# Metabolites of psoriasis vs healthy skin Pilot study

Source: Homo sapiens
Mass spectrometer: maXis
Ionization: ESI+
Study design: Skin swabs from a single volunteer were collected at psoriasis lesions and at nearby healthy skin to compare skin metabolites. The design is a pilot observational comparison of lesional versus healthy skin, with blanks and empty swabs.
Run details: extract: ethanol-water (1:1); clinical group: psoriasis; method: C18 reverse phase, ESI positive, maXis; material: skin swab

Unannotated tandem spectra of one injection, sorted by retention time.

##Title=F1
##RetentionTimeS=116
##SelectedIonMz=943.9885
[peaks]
1. 106.0875(531)
2. 168.0691(396)
3. 265.0660(452)
4. 298.1380(396)
5. 320.0981(523)
6. 327.2151(420)
7. 359.2068(380)
8. 414.9839(317)
9. 419.0313(309)
10. 436.8951(317)
11. 471.1920(357)
12. 610.6505(404)
13. 624.8953(404)
14. 696.8816(365)
15. 706.6716(444)
16. 848.2360(341)
17. 888.8575(325)
18. 943.9869(999)

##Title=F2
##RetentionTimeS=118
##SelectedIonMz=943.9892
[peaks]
1. 279.1326(258)
2. 385.2137(263)
3. 468.0556(312)
4. 488.2286(234)
5. 607.1331(219)
6. 613.0795(253)
7. 673.1668(302)
8. 684.1978(244)
9. 726.9814(229)
10. 727.5121(273)
11. 737.9461(307)
12. 758.8180(273)
13. 802.5496(190)
14. 845.2335(214)
15. 856.8088(210)
16. 907.9362(229)
17. 942.1200(210)
18. 943.9851(999)

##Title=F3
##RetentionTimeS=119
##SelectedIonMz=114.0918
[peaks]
1. 97.0656(126)
2. 114.0918(999)

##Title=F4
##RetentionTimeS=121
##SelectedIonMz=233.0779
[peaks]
1. 113.9622(286)
2. 114.0386(267)
3. 127.0063(331)
4. 138.0111(38)
5. 151.0790(274)
6. 190.9694(235)
7. 197.1168(267)
8. 198.1173(439)
9. 199.0978(191)
10. 219.0819(299)
11. 233.0801(999)

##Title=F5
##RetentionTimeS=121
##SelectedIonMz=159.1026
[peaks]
1. 86.0943(907)
2. 97.0637(784)
3. 113.9648(999)
4. 115.9658(676)
5. 118.9454(323)
6. 137.0948(799)
7. 141.9601(845)

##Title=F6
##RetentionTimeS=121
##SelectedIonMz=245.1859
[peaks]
1. 86.0400(374)
2. 86.0974(999)
3. 107.8764(252)
4. 162.1305(175)
5. 165.0903(202)
6. 177.9840(114)
7. 191.0380(145)
8. 192.9856(236)
9. 194.9446(198)
10. 211.0966(175)
11. 218.0738(282)
12. 222.9356(183)
13. 226.1229(214)
14. 226.1498(57)
15. 227.0925(183)
16. 228.1452(214)
17. 245.1847(374)

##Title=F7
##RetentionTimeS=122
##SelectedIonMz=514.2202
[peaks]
1. 84.0454(480)
2. 102.0519(348)
3. 148.0617(532)
4. 169.0938(348)
5. 183.1125(999)
6. 203.0839(486)
7. 217.0811(473)
8. 229.0920(414)
9. 233.0780(408)
10. 236.0923(394)
11. 289.0908(532)
12. 291.1292(361)
13. 293.2122(355)
14. 331.2188(342)
15. 376.7627(453)
16. 397.1639(434)
17. 441.1895(368)
18. 508.2489(368)

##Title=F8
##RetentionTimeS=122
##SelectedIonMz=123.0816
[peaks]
1. 81.0670(341)
2. 82.0184(476)
3. 88.0215(516)
4. 91.0282(555)
5. 97.0343(516)
6. 100.0344(999)
7. 123.0809(484)

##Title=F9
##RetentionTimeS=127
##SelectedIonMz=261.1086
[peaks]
1. 99.0440(385)
2. 125.0980(401)
3. 151.0742(189)
4. 153.0943(346)
5. 159.9659(417)
6. 170.0594(346)
7. 175.9582(299)
8. 188.0697(354)
9. 189.1687(299)
10. 203.0244(480)
11. 205.1003(212)
12. 206.1037(472)
13. 207.1038(338)
14. 207.1353(244)
15. 207.9056(142)
16. 218.0621(511)
17. 227.1375(488)
18. 261.1119(999)

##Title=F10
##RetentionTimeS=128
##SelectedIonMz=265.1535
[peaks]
1. 113.9389(58)
2. 118.0841(485)
3. 120.0787(999)
4. 159.1173(659)
5. 166.1008(466)
6. 167.0681(369)
7. 173.1009(272)
8. 175.2154(194)
9. 181.0551(340)
10. 187.1101(301)
11. 192.9774(340)
12. 193.1348(543)
13. 213.1118(359)
14. 218.1179(359)
15. 223.0931(475)
16. 225.1078(175)
17. 247.1263(592)

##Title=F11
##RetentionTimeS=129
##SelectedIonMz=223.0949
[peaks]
1. 129.9514(172)
2. 132.9555(172)
3. 138.9751(198)
4. 142.9591(238)
5. 143.1065(212)
6. 152.0262(205)
7. 152.0777(128)
8. 159.9710(176)
9. 175.1128(205)
10. 187.0938(223)
11. 188.1230(216)
12. 189.1114(139)
13. 196.9271(194)
14. 201.0155(135)
15. 202.8376(241)
16. 207.1411(150)
17. 215.0169(154)
18. 223.0965(999)

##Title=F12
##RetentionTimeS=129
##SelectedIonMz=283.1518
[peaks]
1. 95.8746(354)
2. 123.0785(285)
3. 151.1084(279)
4. 163.1167(379)
5. 177.0094(217)
6. 177.1099(279)
7. 185.0789(323)
8. 187.1835(223)
9. 193.1763(335)
10. 211.1083(323)
11. 226.9908(261)
12. 227.1286(273)
13. 251.0922(453)
14. 258.9268(472)
15. 265.1406(354)
16. 267.1221(335)
17. 267.2976(416)
18. 283.1526(999)
